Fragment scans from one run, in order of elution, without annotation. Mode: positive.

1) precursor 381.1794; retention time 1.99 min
M/Z	relative abundance
129.019	6
133.016	5
147.032	19
165.042	22
171.104	5
183.054	6
187.066	15
205.074	54
206.077	4
223.085	65
224.087	7
233.068	100
234.073	11
235.069	3
246.105	4
251.080	77
252.085	7
312.196	4

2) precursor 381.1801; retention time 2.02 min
M/Z	relative abundance
129.020	9
147.034	23
165.042	22
171.097	5
187.063	9
205.074	67
223.084	82
233.070	100
234.070	8
251.079	91
252.086	10
312.195	6

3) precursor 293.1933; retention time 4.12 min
M/Z	relative abundance
72.081	23
133.016	2
137.044	24
138.125	3
156.137	4
157.054	4
171.068	4
175.064	10
189.079	9
193.074	9
193.122	8
194.083	8
202.126	11
207.091	9
211.129	3
212.095	38
213.099	3
230.106	100
231.109	9
234.100	2
239.107	4
248.116	100
249.120	10
250.116	2
257.116	13
266.125	2

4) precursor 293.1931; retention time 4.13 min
M/Z	relative abundance
72.081	23
120.082	2
133.018	2
137.044	18
138.127	4
156.136	4
157.050	3
171.070	5
175.064	8
176.060	2
189.079	10
193.072	10
193.123	6
194.085	9
202.128	7
207.090	11
207.128	3
211.128	4
212.095	40
213.098	5
230.106	100
231.109	8
234.099	3
239.108	6
248.116	97
249.119	11
257.117	13
262.095	3
275.131	3

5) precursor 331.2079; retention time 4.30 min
M/Z	relative abundance
85.028	5
91.056	5
109.101	32
127.110	11
137.045	11
149.060	12
159.094	5
184.080	5
230.082	4
255.114	10
331.210	100

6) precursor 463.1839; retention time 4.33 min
M/Z	relative abundance
137.044	6
184.073	13
448.164	6
463.185	100

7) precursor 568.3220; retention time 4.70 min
M/Z	relative abundance
104.106	15
125.000	3
184.073	100
185.075	5
213.109	3
391.246	3
425.251	3
550.310	4
552.322	2
568.323	25

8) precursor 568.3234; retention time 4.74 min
M/Z	relative abundance
86.096	3
104.107	23
125.002	6
155.015	3
184.073	100
185.074	9
213.110	7
258.109	3
299.200	4
317.218	2
333.209	3
336.118	4
337.162	3
354.120	2
373.225	4
391.251	6
393.265	2
425.249	3
435.145	3
471.216	3
550.316	6
551.322	3
552.325	3
566.318	3
568.326	34

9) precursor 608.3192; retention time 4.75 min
M/Z	relative abundance
104.106	20
176.992	3
184.072	100
185.076	5
258.107	4
391.208	5
396.180	4
461.152	18
462.151	4
520.230	16
521.237	4
549.246	4
592.326	4
608.315	19

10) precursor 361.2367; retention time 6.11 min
M/Z	relative abundance
105.069	14
117.070	10
119.084	8
129.067	8
131.084	7
133.099	8
135.083	5
143.084	10
155.087	7
159.119	5
169.099	9
343.224	15
359.212	7
361.237	100

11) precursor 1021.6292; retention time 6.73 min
M/Z	relative abundance
184.073	100
185.077	6
502.331	3
520.342	89
521.345	26
522.347	5

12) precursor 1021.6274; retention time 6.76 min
M/Z	relative abundance
184.073	100
185.077	6
483.248	2
520.341	26
521.347	8
542.323	11
543.326	3
544.341	67
545.344	21
546.348	4

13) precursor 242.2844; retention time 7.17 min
M/Z	relative abundance
71.087	10
85.103	11
86.104	3
242.284	100

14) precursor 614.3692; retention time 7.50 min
M/Z	relative abundance
98.060	2
110.059	4
122.059	8
123.060	2
140.071	24
158.081	44
159.083	3
176.092	24
177.093	3
184.078	4
220.037	14
276.063	4
294.073	11
319.225	4
341.306	100
342.309	30
542.321	11
543.326	5
548.334	3
560.334	27
561.334	11
614.361	4

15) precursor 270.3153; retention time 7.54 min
M/Z	relative abundance
228.231	10
270.315	100

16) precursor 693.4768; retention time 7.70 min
M/Z	relative abundance
86.097	1
89.060	1
133.086	1
155.012	1
184.074	18
185.076	1
319.224	1
330.145	1
341.305	2
342.305	1
346.274	4
367.225	2
368.228	1
369.234	1
370.272	1
371.258	1
375.249	1
394.267	2
395.267	1
395.317	1
439.345	2
513.360	1
534.384	1
549.391	1
637.349	1
644.427	1
690.438	1
691.458	1
693.479	100

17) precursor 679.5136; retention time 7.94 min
M/Z	relative abundance
184.074	21
185.076	3
351.251	100
352.256	18
353.255	3
539.405	2

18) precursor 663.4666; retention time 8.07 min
M/Z	relative abundance
133.086	1
184.073	18
185.079	1
519.409	1
663.467	100

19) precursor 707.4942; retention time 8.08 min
M/Z	relative abundance
135.082	1
163.112	1
184.073	32
185.075	3
245.137	1
341.305	1
367.281	1
378.271	1
522.379	1
563.408	1
704.450	2
707.494	100

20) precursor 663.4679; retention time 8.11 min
M/Z	relative abundance
124.998	2
184.073	53
185.073	2
239.128	2
377.262	2
505.390	2
519.399	2
520.411	2
521.388	1
523.405	3
524.403	2
525.414	9
526.419	5
660.421	2
663.469	100

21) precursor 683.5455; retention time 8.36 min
M/Z	relative abundance
125.000	2
146.981	2
184.074	84
185.076	6
222.091	3
353.207	3
353.267	100
354.268	19
355.277	4
501.394	4
503.371	3
543.399	3
578.385	3
623.370	4
625.390	6
627.371	3

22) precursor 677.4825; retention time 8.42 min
M/Z	relative abundance
133.086	1
184.074	40
185.077	3
231.142	1
287.184	2
313.215	1
331.219	2
349.215	4
349.273	1
350.259	6
350.757	1
351.229	4
353.268	23
354.272	1
367.195	4
674.469	1
677.483	100

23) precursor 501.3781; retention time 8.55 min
M/Z	relative abundance
85.029	4
109.101	2
123.119	1
144.102	2
184.074	2
447.353	2
501.377	100

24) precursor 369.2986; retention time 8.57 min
M/Z	relative abundance
311.294	32
312.297	4
369.298	100

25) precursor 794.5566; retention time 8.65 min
M/Z	relative abundance
95.087	3
125.000	4
184.073	98
185.073	3
198.148	3
229.143	3
277.216	16
310.313	5
320.257	5
341.306	12
351.253	8
352.156	3
379.283	7
439.307	4
495.406	100
496.408	31
497.411	8
519.442	3
533.423	7
535.439	22
536.441	7
599.505	4
617.516	64
618.413	9
618.518	27
619.522	6
635.527	41
636.425	8
636.530	17
637.428	3
637.522	4
653.492	3
653.543	4
758.529	7
759.526	3
776.545	7

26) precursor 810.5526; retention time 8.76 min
M/Z	relative abundance
125.001	2
155.011	2
184.073	100
185.077	9
193.124	3
267.269	3
277.216	3
293.211	2
310.310	3
341.305	9
495.404	17
496.410	5
533.423	5
547.436	4
548.437	2
551.435	7
563.445	2
617.515	13
618.522	8
633.507	3
635.526	4
636.422	2
636.527	2
651.524	9
652.525	4
669.532	9
670.533	3
758.534	2
807.559	4
808.587	4
810.552	4

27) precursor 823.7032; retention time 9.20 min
M/Z	relative abundance
184.073	100
185.077	4
423.346	96
424.349	23
425.355	3
650.441	8
651.447	2

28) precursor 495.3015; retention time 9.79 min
M/Z	relative abundance
184.075	1
495.301	100

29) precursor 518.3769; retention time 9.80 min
M/Z	relative abundance
184.073	37
249.067	6
305.131	29
306.134	4
361.193	100
362.198	24
417.257	49
418.262	17
419.256	3
473.317	24
474.322	10

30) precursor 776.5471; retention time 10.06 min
M/Z	relative abundance
184.073	100
185.077	8
224.105	3
261.221	3
267.269	2
304.264	2
317.248	4
341.306	6
535.437	5
536.442	2
601.521	41
602.524	18
603.529	3
617.514	6
618.521	3
658.447	2
773.554	4
774.562	2

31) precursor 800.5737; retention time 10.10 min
M/Z	relative abundance
184.073	100
185.075	5
224.105	4
305.979	2
341.306	11
342.309	3
559.434	3
625.520	10
626.522	5
627.534	3
639.497	2
657.509	2
682.443	2
710.438	2
766.580	2
798.564	3

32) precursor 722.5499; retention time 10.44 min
M/Z	relative abundance
95.085	1
107.085	1
109.103	2
121.103	1
123.117	1
133.102	2
135.116	2
147.116	1
149.130	1
184.073	2
263.237	2
282.281	1
283.282	2
288.269	2
301.254	1
306.281	2
335.254	2
337.275	44
338.279	9
339.279	3
340.292	2
386.247	6
387.253	2
460.285	2
581.494	5
582.499	2
719.493	1
722.557	100

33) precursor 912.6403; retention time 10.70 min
M/Z	relative abundance
184.070	2
188.089	2
220.040	2
279.271	3
326.063	3
337.274	1
385.272	2
607.514	3
608.510	2
609.528	4
610.533	3
733.503	2
909.589	1
912.641	100

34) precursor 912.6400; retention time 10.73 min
M/Z	relative abundance
184.073	5
188.091	4
206.098	3
208.206	3
279.266	7
290.043	4
305.978	4
326.060	8
385.270	5
607.514	5
608.516	4
609.526	14
610.521	6
611.507	4
625.518	3
909.571	3
910.607	5
912.639	100

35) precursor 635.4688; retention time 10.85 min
M/Z	relative abundance
121.100	6
184.074	6
339.293	12
632.490	9
633.417	6
633.467	12
633.542	7
635.468	100

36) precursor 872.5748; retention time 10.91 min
M/Z	relative abundance
184.073	18
260.030	7
296.055	12
575.509	40
576.516	6
599.501	4
600.507	5
601.524	27
602.526	13
635.468	5
649.416	5
693.494	4
695.478	4
707.458	5
735.498	14
736.485	6
817.474	6
870.555	5
872.577	100

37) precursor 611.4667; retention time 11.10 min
M/Z	relative abundance
609.440	6
611.465	100

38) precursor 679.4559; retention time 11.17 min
M/Z	relative abundance
357.232	6
611.466	100
612.465	36
613.468	13
677.465	13
677.557	5

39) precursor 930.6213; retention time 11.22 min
M/Z	relative abundance
87.046	3
120.966	2
164.010	5
206.017	2
290.042	6
308.050	4
326.063	13
327.064	4
341.195	2
417.247	2
475.293	3
591.368	4
599.518	3
625.524	10
637.491	5
638.476	2
649.409	4
707.457	3
719.471	4
762.509	9
763.516	6
765.505	3
824.543	2
926.587	2
927.582	5
928.140	3
928.576	4
928.640	4
930.622	100

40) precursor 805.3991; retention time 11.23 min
M/Z	relative abundance
184.073	88
185.071	3
264.269	4
637.482	100
638.487	53
639.491	12
671.437	3
713.508	4
801.534	3
802.210	4
802.523	4
802.572	5
802.889	3
803.547	4

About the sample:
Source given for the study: food metagenome
Acquired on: maXis
Study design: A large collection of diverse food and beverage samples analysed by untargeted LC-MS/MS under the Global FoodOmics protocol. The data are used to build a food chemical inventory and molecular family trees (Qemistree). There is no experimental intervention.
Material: small trout 14
Dataset: GFOP - subsets - Qemistree
